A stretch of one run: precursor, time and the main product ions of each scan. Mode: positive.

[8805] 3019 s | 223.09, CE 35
{207.04, 100}; {208.05, 20}; {209.00, 9}; {210.07, 2}

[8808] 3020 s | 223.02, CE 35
{207.00, 100}; {208.02, 22}; {209.03, 10}; {210.12, 2}

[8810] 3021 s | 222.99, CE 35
{207.03, 100}; {208.01, 20}; {209.06, 9}; {210.11, 2}

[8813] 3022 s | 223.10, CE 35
{207.07, 100}; {208.12, 20}; {209.04, 9}; {210.01, 2}

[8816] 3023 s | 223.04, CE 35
{207.04, 100}; {208.06, 21}; {209.03, 9}; {210.04, 2}

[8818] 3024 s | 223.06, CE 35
{207.02, 100}; {208.03, 20}; {209.00, 8}; {210.14, 2}

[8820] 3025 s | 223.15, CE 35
{207.01, 100}; {208.00, 20}; {208.96, 9}; {210.04, 2}

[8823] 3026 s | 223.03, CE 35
{207.01, 100}; {208.01, 21}; {208.98, 9}; {210.13, 2}

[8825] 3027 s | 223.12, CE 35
{207.03, 100}; {208.02, 21}; {208.99, 9}; {210.03, 2}

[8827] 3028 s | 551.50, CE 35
{185.17, 3}; {210.20, 9}; {211.23, 6}; {324.17, 100}; {325.21, 17}; {389.85, 5}; {437.14, 2}; {438.32, 17}; {485.54, 3}; {494.78, 8}; {495.53, 11}; {500.05, 5}; {536.34, 4}; {542.54, 6}

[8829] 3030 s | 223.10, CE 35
{207.05, 100}; {208.04, 19}; {209.03, 9}; {210.08, 2}

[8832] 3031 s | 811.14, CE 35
{666.11, 14}; {679.85, 46}; {680.51, 37}; {722.69, 25}; {727.48, 5}; {728.19, 7}; {736.36, 100}; {737.02, 84}; {737.97, 10}; {787.93, 20}; {788.65, 16}; {793.16, 8}; {793.99, 8}; {801.77, 10}

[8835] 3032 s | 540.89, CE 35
{405.05, 7}; {406.98, 4}; {456.24, 9}; {482.06, 7}; {483.94, 6}; {491.46, 100}; {497.69, 26}; {498.52, 9}; {504.18, 4}; {509.78, 81}; {519.19, 5}; {525.63, 51}; {526.45, 7}; {529.17, 4}

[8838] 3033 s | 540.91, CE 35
{404.96, 6}; {453.83, 5}; {456.24, 9}; {474.86, 5}; {484.07, 5}; {491.42, 100}; {492.55, 5}; {497.91, 29}; {509.69, 66}; {520.43, 5}; {524.61, 5}; {525.81, 49}; {526.78, 6}; {529.34, 4}

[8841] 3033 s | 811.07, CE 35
{666.12, 16}; {679.89, 41}; {680.67, 44}; {722.39, 10}; {723.09, 12}; {727.74, 5}; {736.47, 100}; {737.10, 75}; {738.00, 7}; {788.11, 25}; {789.07, 6}; {793.11, 10}; {794.11, 8}; {801.79, 8}

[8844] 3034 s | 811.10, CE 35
{439.13, 3}; {665.82, 7}; {666.75, 5}; {680.02, 43}; {680.98, 9}; {722.35, 5}; {722.99, 9}; {727.60, 3}; {736.57, 100}; {737.52, 19}; {788.13, 18}; {788.94, 3}; {793.60, 9}; {801.74, 5}

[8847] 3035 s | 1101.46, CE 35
{339.24, 5}; {485.24, 11}; {486.26, 7}; {607.28, 9}; {647.29, 17}; {648.43, 5}; {665.30, 100}; {666.27, 27}; {891.52, 5}; {892.39, 12}; {1043.34, 36}; {1044.41, 7}; {1083.51, 20}; {1084.59, 9}

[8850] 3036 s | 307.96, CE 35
{174.99, 12}; {180.06, 4}; {201.98, 35}; {203.08, 3}; {208.06, 8}; {209.18, 15}; {222.99, 3}; {238.08, 4}; {244.10, 99}; {245.10, 25}; {265.89, 71}; {267.00, 8}; {280.08, 100}; {281.08, 11}

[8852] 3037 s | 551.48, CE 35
{185.03, 6}; {210.25, 9}; {211.17, 8}; {243.23, 4}; {324.24, 100}; {325.35, 15}; {390.01, 5}; {422.32, 3}; {438.18, 17}; {468.97, 4}; {494.94, 26}; {495.94, 3}; {500.53, 3}; {542.41, 9}

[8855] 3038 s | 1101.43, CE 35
{339.23, 4}; {485.29, 13}; {486.20, 8}; {504.30, 4}; {607.30, 10}; {647.31, 19}; {648.41, 6}; {665.25, 100}; {666.39, 19}; {891.54, 6}; {892.37, 12}; {1043.41, 36}; {1083.55, 22}; {1084.58, 10}

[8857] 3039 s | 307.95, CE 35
{175.09, 11}; {180.11, 5}; {202.01, 35}; {203.09, 3}; {208.10, 9}; {209.11, 10}; {223.06, 3}; {237.97, 4}; {244.00, 99}; {245.03, 27}; {265.91, 64}; {266.91, 8}; {280.04, 100}; {281.08, 12}

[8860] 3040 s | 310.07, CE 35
{177.04, 7}; {202.02, 12}; {203.98, 21}; {209.15, 9}; {244.02, 29}; {245.06, 19}; {246.10, 58}; {247.12, 14}; {267.19, 10}; {268.01, 53}; {268.99, 5}; {281.06, 11}; {282.02, 100}; {283.00, 10}

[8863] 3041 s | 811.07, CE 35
{456.24, 6}; {538.26, 5}; {666.07, 17}; {680.08, 62}; {681.07, 13}; {722.63, 20}; {727.67, 6}; {736.31, 78}; {737.02, 100}; {787.85, 17}; {788.55, 14}; {793.14, 8}; {794.04, 7}; {801.66, 8}

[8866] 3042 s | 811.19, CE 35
{308.21, 2}; {438.03, 3}; {665.79, 6}; {666.54, 6}; {680.10, 49}; {681.15, 9}; {722.72, 12}; {728.00, 3}; {736.61, 100}; {737.52, 18}; {788.09, 17}; {788.99, 5}; {793.51, 8}; {801.80, 7}

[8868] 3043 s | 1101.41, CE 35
{339.14, 5}; {485.27, 14}; {486.23, 9}; {607.28, 9}; {632.38, 5}; {647.30, 21}; {648.39, 5}; {665.29, 100}; {666.26, 17}; {891.56, 6}; {892.37, 14}; {1043.42, 39}; {1083.60, 27}; {1084.71, 10}

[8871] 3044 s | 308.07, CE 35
{175.05, 11}; {180.14, 5}; {201.98, 34}; {208.15, 9}; {209.12, 12}; {223.05, 3}; {244.04, 92}; {245.16, 28}; {246.24, 4}; {265.94, 71}; {267.03, 11}; {280.02, 100}; {281.01, 10}; {282.03, 3}

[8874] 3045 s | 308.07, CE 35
{174.92, 11}; {180.08, 6}; {201.97, 30}; {208.16, 8}; {209.11, 14}; {237.96, 3}; {244.02, 88}; {245.08, 31}; {246.07, 4}; {265.86, 64}; {266.89, 11}; {280.03, 100}; {281.04, 9}; {282.07, 4}

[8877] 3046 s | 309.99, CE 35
{176.99, 10}; {202.01, 11}; {203.99, 23}; {209.15, 9}; {243.98, 37}; {245.01, 21}; {246.00, 58}; {247.13, 15}; {266.91, 6}; {267.97, 56}; {269.06, 7}; {281.18, 14}; {282.02, 100}; {283.09, 11}

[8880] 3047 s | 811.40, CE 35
{308.15, 3}; {437.99, 4}; {666.16, 12}; {679.81, 22}; {680.67, 29}; {722.42, 7}; {723.19, 7}; {727.73, 4}; {736.60, 100}; {737.53, 21}; {788.15, 17}; {789.01, 4}; {793.61, 6}; {801.67, 7}

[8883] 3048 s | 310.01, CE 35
{177.03, 6}; {201.96, 19}; {203.97, 26}; {209.05, 11}; {244.07, 33}; {245.05, 23}; {246.12, 72}; {247.18, 21}; {267.07, 13}; {267.97, 75}; {268.85, 11}; {281.21, 16}; {282.04, 100}; {283.12, 13}

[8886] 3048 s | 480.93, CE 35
{438.03, 11}; {439.15, 18}; {440.03, 100}; {440.99, 17}; {455.62, 2}; {456.60, 3}; {457.50, 17}; {458.62, 2}

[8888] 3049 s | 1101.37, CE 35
{339.16, 4}; {485.31, 12}; {486.26, 8}; {607.28, 9}; {632.28, 5}; {647.31, 18}; {665.28, 100}; {666.35, 10}; {834.29, 4}; {891.43, 4}; {892.39, 14}; {1043.41, 40}; {1083.54, 24}; {1084.61, 7}

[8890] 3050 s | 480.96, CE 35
{438.10, 49}; {439.04, 10}; {440.01, 100}; {440.99, 14}; {454.57, 1}; {455.62, 8}; {456.89, 5}; {457.64, 12}; {458.77, 2}

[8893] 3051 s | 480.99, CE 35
{438.07, 39}; {439.35, 20}; {440.06, 100}; {441.01, 14}; {455.59, 6}; {456.70, 4}; {457.52, 13}; {458.60, 2}

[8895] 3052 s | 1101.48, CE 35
{339.19, 7}; {485.23, 11}; {486.22, 10}; {607.27, 10}; {647.40, 19}; {648.41, 7}; {665.32, 100}; {666.37, 28}; {859.44, 7}; {892.34, 18}; {1043.41, 49}; {1044.51, 17}; {1083.63, 21}; {1084.60, 12}

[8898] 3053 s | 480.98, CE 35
{438.07, 52}; {439.40, 25}; {440.03, 100}; {441.01, 15}; {454.97, 1}; {455.65, 7}; {456.70, 4}; {457.56, 15}; {458.64, 2}

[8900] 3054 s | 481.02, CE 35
{438.09, 47}; {439.37, 20}; {440.07, 100}; {441.03, 13}; {455.58, 8}; {456.77, 4}; {457.59, 13}; {458.62, 2}

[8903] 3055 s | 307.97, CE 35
{174.99, 9}; {180.14, 3}; {201.99, 33}; {203.08, 3}; {208.13, 8}; {209.10, 12}; {216.05, 3}; {238.12, 4}; {244.06, 94}; {245.07, 26}; {265.90, 67}; {266.93, 8}; {280.02, 100}; {281.01, 12}

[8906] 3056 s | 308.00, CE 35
{175.03, 10}; {180.03, 4}; {202.01, 33}; {203.10, 3}; {208.07, 8}; {209.09, 11}; {216.15, 2}; {237.99, 4}; {244.08, 94}; {245.06, 25}; {265.92, 68}; {266.91, 10}; {279.99, 100}; {281.13, 12}

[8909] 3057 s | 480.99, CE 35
{437.98, 5}; {439.15, 17}; {440.04, 100}; {440.99, 17}; {455.60, 2}; {456.73, 6}; {457.58, 16}; {458.86, 2}

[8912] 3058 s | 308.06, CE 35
{175.05, 11}; {180.11, 4}; {201.93, 36}; {202.97, 3}; {208.18, 9}; {209.10, 11}; {216.16, 3}; {238.03, 4}; {244.06, 97}; {245.18, 25}; {265.91, 71}; {266.97, 13}; {279.99, 100}; {281.10, 12}

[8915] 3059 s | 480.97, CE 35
{438.20, 60}; {439.41, 18}; {440.12, 100}; {440.98, 10}; {454.94, 2}; {455.67, 7}; {456.77, 5}; {457.56, 12}; {458.72, 1}

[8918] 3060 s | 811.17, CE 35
{438.04, 8}; {666.11, 10}; {680.09, 44}; {680.97, 7}; {681.60, 3}; {722.36, 7}; {723.16, 7}; {736.62, 100}; {737.54, 22}; {787.83, 8}; {788.69, 12}; {793.34, 5}; {794.03, 4}; {802.10, 5}

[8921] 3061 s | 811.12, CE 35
{437.95, 7}; {666.07, 10}; {679.80, 27}; {680.50, 26}; {722.36, 7}; {723.13, 7}; {736.60, 100}; {737.40, 14}; {738.01, 6}; {787.93, 10}; {788.57, 10}; {793.20, 6}; {794.02, 5}; {801.68, 6}

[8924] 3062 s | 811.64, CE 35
{437.97, 2}; {666.07, 9}; {680.11, 44}; {681.09, 8}; {722.39, 5}; {723.06, 8}; {727.78, 3}; {736.62, 100}; {737.57, 23}; {787.86, 12}; {788.71, 11}; {793.24, 6}; {794.02, 4}; {801.86, 14}

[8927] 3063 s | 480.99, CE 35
{411.88, 3}; {437.92, 1}; {439.10, 17}; {439.97, 100}; {441.03, 15}; {456.91, 8}; {457.58, 14}; {458.46, 3}

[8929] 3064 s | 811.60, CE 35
{665.86, 4}; {666.51, 6}; {679.81, 22}; {680.53, 28}; {681.42, 3}; {722.76, 9}; {727.78, 4}; {736.62, 100}; {737.64, 19}; {788.05, 18}; {789.14, 4}; {793.15, 5}; {794.03, 4}; {801.82, 11}

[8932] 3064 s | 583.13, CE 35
{267.28, 7}; {307.21, 14}; {461.95, 7}; {495.92, 7}; {539.65, 17}; {553.43, 100}; {554.50, 73}; {555.44, 46}; {560.53, 8}; {561.49, 5}; {562.43, 8}; {573.59, 54}; {574.55, 27}; {575.44, 12}

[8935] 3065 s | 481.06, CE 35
{438.00, 20}; {439.20, 19}; {440.00, 100}; {440.99, 15}; {455.66, 4}; {456.76, 4}; {457.59, 15}; {458.63, 2}

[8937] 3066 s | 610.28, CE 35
{195.13, 12}; {236.18, 6}; {365.23, 11}; {366.23, 4}; {368.22, 11}; {397.22, 100}; {398.25, 26}; {399.21, 4}; {436.19, 12}; {448.21, 94}; {449.26, 25}; {450.28, 4}; {577.31, 22}; {578.31, 8}

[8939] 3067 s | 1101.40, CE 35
{339.30, 5}; {485.36, 12}; {486.41, 7}; {607.26, 7}; {647.25, 17}; {648.33, 7}; {665.22, 100}; {666.32, 25}; {834.46, 6}; {892.41, 13}; {1043.42, 33}; {1044.45, 5}; {1083.59, 22}; {1084.57, 7}

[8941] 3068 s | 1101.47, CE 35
{485.25, 7}; {486.29, 8}; {607.32, 7}; {647.28, 23}; {648.38, 7}; {665.25, 100}; {666.28, 30}; {834.39, 7}; {859.44, 6}; {892.38, 10}; {1043.37, 31}; {1044.35, 11}; {1083.58, 21}; {1084.55, 13}

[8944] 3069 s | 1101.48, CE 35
{339.30, 5}; {485.32, 12}; {486.28, 9}; {607.31, 9}; {647.37, 22}; {648.42, 5}; {665.32, 100}; {666.26, 10}; {834.33, 4}; {891.61, 7}; {892.42, 11}; {1043.36, 35}; {1083.53, 23}; {1084.55, 7}

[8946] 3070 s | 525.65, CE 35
{465.47, 12}; {466.33, 15}; {468.90, 10}; {472.30, 37}; {473.25, 8}; {474.42, 100}; {475.21, 8}; {484.04, 20}; {484.95, 11}; {488.83, 9}; {495.72, 10}; {501.37, 9}; {510.90, 18}; {512.10, 46}

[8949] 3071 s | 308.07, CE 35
{175.00, 11}; {180.06, 4}; {201.97, 36}; {203.02, 4}; {208.04, 10}; {209.09, 13}; {216.08, 5}; {244.07, 100}; {245.17, 23}; {246.11, 5}; {265.93, 69}; {266.99, 20}; {279.98, 97}; {281.05, 11}

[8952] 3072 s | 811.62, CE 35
{438.07, 15}; {665.80, 9}; {666.55, 14}; {680.07, 69}; {681.07, 17}; {722.68, 14}; {727.97, 6}; {736.36, 97}; {737.10, 100}; {738.00, 10}; {787.85, 16}; {788.48, 23}; {793.54, 14}; {801.83, 25}

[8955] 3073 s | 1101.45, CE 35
{485.32, 11}; {486.35, 10}; {504.20, 6}; {607.32, 9}; {647.34, 24}; {648.37, 8}; {665.31, 100}; {666.31, 26}; {892.26, 11}; {893.27, 6}; {1043.42, 28}; {1044.38, 12}; {1083.54, 20}; {1084.47, 12}

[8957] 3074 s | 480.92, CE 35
{438.05, 11}; {439.14, 16}; {440.03, 100}; {441.01, 17}; {455.50, 1}; {456.57, 5}; {457.58, 15}; {458.60, 2}

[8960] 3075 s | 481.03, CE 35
{438.02, 11}; {439.00, 12}; {439.98, 100}; {441.00, 14}; {455.65, 2}; {456.77, 4}; {457.59, 14}; {458.64, 2}

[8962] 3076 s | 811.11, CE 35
{438.03, 6}; {665.90, 7}; {666.52, 5}; {679.82, 26}; {680.52, 25}; {722.36, 6}; {723.11, 8}; {727.86, 4}; {736.56, 100}; {737.52, 20}; {788.29, 19}; {793.16, 11}; {794.00, 5}; {801.72, 5}

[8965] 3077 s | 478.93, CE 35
{437.98, 100}; {438.97, 18}; {455.03, 6}; {455.70, 11}; {456.44, 2}; {457.06, 1}

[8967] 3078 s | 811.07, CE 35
{308.28, 6}; {438.04, 14}; {666.11, 16}; {679.82, 40}; {680.52, 41}; {681.45, 6}; {722.56, 21}; {727.88, 14}; {736.36, 100}; {737.03, 98}; {737.98, 7}; {787.87, 23}; {788.61, 17}; {801.48, 7}

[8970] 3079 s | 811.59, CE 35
{438.17, 4}; {666.32, 9}; {667.25, 2}; {680.26, 40}; {681.31, 7}; {722.56, 5}; {723.26, 6}; {727.85, 3}; {736.22, 4}; {736.87, 100}; {788.21, 14}; {789.24, 3}; {793.24, 6}; {801.79, 3}

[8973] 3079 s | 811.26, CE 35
{437.98, 16}; {666.15, 20}; {667.07, 10}; {680.00, 78}; {681.12, 13}; {722.58, 15}; {728.20, 9}; {736.34, 98}; {737.02, 100}; {738.00, 8}; {787.77, 16}; {788.50, 25}; {793.10, 10}; {801.88, 18}

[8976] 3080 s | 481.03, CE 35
{438.04, 30}; {439.02, 12}; {440.01, 100}; {440.99, 15}; {455.69, 5}; {456.87, 5}; {457.63, 13}; {458.64, 2}

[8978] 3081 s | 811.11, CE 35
{438.08, 6}; {665.77, 6}; {666.56, 7}; {680.09, 42}; {681.05, 9}; {722.52, 11}; {727.61, 4}; {736.59, 100}; {737.51, 20}; {788.03, 14}; {788.82, 6}; {792.85, 3}; {793.73, 6}; {801.66, 8}

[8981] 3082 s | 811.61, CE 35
{438.11, 6}; {666.08, 10}; {667.05, 3}; {680.04, 38}; {681.05, 10}; {722.61, 9}; {727.78, 4}; {736.63, 100}; {737.54, 21}; {788.10, 19}; {789.14, 4}; {792.84, 3}; {793.67, 5}; {801.81, 13}

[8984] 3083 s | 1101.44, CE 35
{339.22, 5}; {485.35, 13}; {486.26, 9}; {607.34, 10}; {647.32, 23}; {648.35, 5}; {665.32, 100}; {666.27, 12}; {834.34, 5}; {891.43, 5}; {892.37, 14}; {1043.40, 37}; {1083.56, 24}; {1084.59, 8}

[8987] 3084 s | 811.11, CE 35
{438.02, 8}; {666.06, 17}; {680.08, 69}; {681.04, 18}; {722.56, 18}; {727.60, 6}; {736.33, 100}; {737.02, 91}; {738.01, 8}; {787.82, 20}; {788.60, 14}; {793.18, 10}; {794.03, 6}; {801.70, 10}

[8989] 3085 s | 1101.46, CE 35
{535.95, 11}; {607.17, 21}; {666.19, 31}; {745.51, 7}; {892.28, 11}; {1043.92, 100}; {1077.15, 28}; {1082.82, 58}

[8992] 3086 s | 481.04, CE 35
{438.07, 2}; {438.98, 12}; {439.98, 100}; {441.10, 17}; {456.49, 5}; {457.61, 16}

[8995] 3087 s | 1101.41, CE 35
{485.36, 13}; {486.29, 9}; {607.30, 9}; {632.36, 5}; {647.31, 22}; {665.27, 100}; {666.32, 8}; {745.34, 4}; {834.42, 5}; {891.41, 4}; {892.35, 12}; {1043.40, 37}; {1083.57, 25}; {1084.69, 6}

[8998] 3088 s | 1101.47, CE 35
{339.25, 5}; {485.35, 15}; {486.28, 8}; {607.32, 9}; {647.33, 22}; {648.35, 5}; {665.32, 100}; {666.29, 9}; {859.32, 5}; {891.36, 6}; {892.35, 15}; {1043.34, 37}; {1083.55, 21}; {1084.68, 7}

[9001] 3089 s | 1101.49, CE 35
{339.28, 5}; {485.41, 14}; {486.32, 9}; {607.35, 8}; {632.36, 5}; {647.34, 20}; {665.28, 100}; {666.25, 11}; {834.38, 4}; {891.42, 5}; {892.40, 14}; {1043.35, 36}; {1083.57, 22}; {1084.64, 9}

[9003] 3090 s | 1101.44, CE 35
{339.26, 5}; {485.29, 14}; {486.27, 9}; {607.27, 9}; {647.28, 22}; {648.34, 6}; {665.32, 100}; {666.34, 17}; {834.43, 5}; {891.39, 6}; {892.36, 15}; {1043.37, 38}; {1083.59, 23}; {1084.64, 9}

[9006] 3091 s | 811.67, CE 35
{308.31, 4}; {438.08, 5}; {456.22, 3}; {666.19, 6}; {680.11, 39}; {681.07, 9}; {722.62, 8}; {736.62, 100}; {737.50, 22}; {787.93, 10}; {788.87, 5}; {793.24, 4}; {793.85, 3}; {801.92, 17}

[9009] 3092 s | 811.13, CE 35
{438.00, 8}; {665.92, 10}; {666.60, 10}; {679.86, 42}; {680.61, 39}; {722.64, 18}; {728.07, 7}; {736.35, 97}; {737.09, 100}; {788.11, 30}; {789.12, 6}; {793.24, 10}; {794.15, 6}; {801.71, 8}

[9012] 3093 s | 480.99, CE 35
{438.11, 62}; {439.38, 26}; {440.03, 100}; {441.06, 16}; {454.81, 2}; {455.58, 8}; {457.36, 20}; {458.63, 2}

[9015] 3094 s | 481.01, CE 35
{438.10, 32}; {439.31, 21}; {440.05, 100}; {441.04, 19}; {455.55, 5}; {457.43, 19}; {458.67, 2}

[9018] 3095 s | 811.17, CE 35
{438.12, 7}; {665.77, 7}; {666.48, 6}; {680.03, 49}; {681.16, 14}; {722.67, 12}; {723.82, 3}; {736.58, 100}; {737.53, 16}; {788.05, 15}; {788.86, 5}; {789.66, 3}; {793.67, 5}; {801.81, 6}

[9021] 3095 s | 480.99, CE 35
{437.97, 2}; {438.95, 12}; {439.99, 100}; {441.01, 15}; {456.36, 3}; {457.42, 17}; {458.61, 3}

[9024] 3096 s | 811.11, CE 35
{438.11, 9}; {665.84, 9}; {666.57, 4}; {680.08, 42}; {680.88, 10}; {681.74, 3}; {722.56, 12}; {736.57, 100}; {737.49, 20}; {738.40, 3}; {788.07, 23}; {789.08, 5}; {793.00, 3}; {794.09, 7}

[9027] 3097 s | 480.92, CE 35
{438.02, 24}; {439.03, 12}; {440.00, 100}; {441.02, 17}; {454.87, 1}; {455.62, 3}; {456.81, 5}; {457.61, 12}; {458.66, 3}

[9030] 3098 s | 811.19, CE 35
{438.02, 6}; {666.09, 8}; {679.81, 27}; {680.51, 27}; {722.58, 13}; {727.76, 6}; {736.58, 100}; {737.53, 29}; {787.81, 8}; {788.42, 18}; {793.20, 6}; {794.21, 5}; {801.48, 5}; {802.12, 5}

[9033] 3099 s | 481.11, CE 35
{438.08, 2}; {439.19, 20}; {440.01, 100}; {441.01, 17}; {455.34, 1}; {456.65, 6}; {457.61, 16}; {458.62, 3}

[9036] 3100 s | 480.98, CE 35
{438.00, 46}; {439.20, 19}; {440.01, 100}; {441.08, 16}; {454.93, 2}; {455.68, 6}; {456.73, 4}; {457.59, 16}; {458.71, 2}

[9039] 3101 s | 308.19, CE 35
{175.06, 15}; {201.94, 47}; {203.95, 12}; {208.19, 11}; {209.20, 16}; {243.99, 100}; {245.03, 30}; {246.11, 31}; {265.89, 61}; {266.94, 17}; {268.08, 14}; {280.03, 97}; {281.06, 10}; {282.08, 47}

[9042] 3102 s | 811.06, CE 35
{438.11, 9}; {665.78, 11}; {666.55, 11}; {680.15, 78}; {681.01, 14}; {722.65, 14}; {736.37, 88}; {737.05, 100}; {738.00, 19}; {788.14, 29}; {788.94, 8}; {793.40, 20}; {794.71, 6}; {801.74, 14}

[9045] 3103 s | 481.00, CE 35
{438.03, 2}; {439.18, 19}; {440.03, 100}; {441.11, 20}; {455.53, 1}; {456.70, 5}; {457.56, 13}; {458.58, 3}

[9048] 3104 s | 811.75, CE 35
{438.13, 12}; {666.01, 16}; {667.05, 6}; {680.08, 73}; {680.95, 10}; {722.57, 21}; {723.95, 7}; {736.34, 89}; {737.04, 100}; {737.98, 12}; {788.09, 28}; {793.00, 10}; {794.05, 9}; {801.93, 30}

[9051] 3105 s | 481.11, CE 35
{438.04, 2}; {439.18, 16}; {440.03, 100}; {440.98, 17}; {456.16, 2}; {456.82, 3}; {457.53, 15}; {458.71, 2}

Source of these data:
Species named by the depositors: Lotus japonicus
Instrument: LTQ-FT (Thermo Fisher Scientific)
Sample: tissue: flower; organism: Lotus japonicus; ecotype: B-129
Project: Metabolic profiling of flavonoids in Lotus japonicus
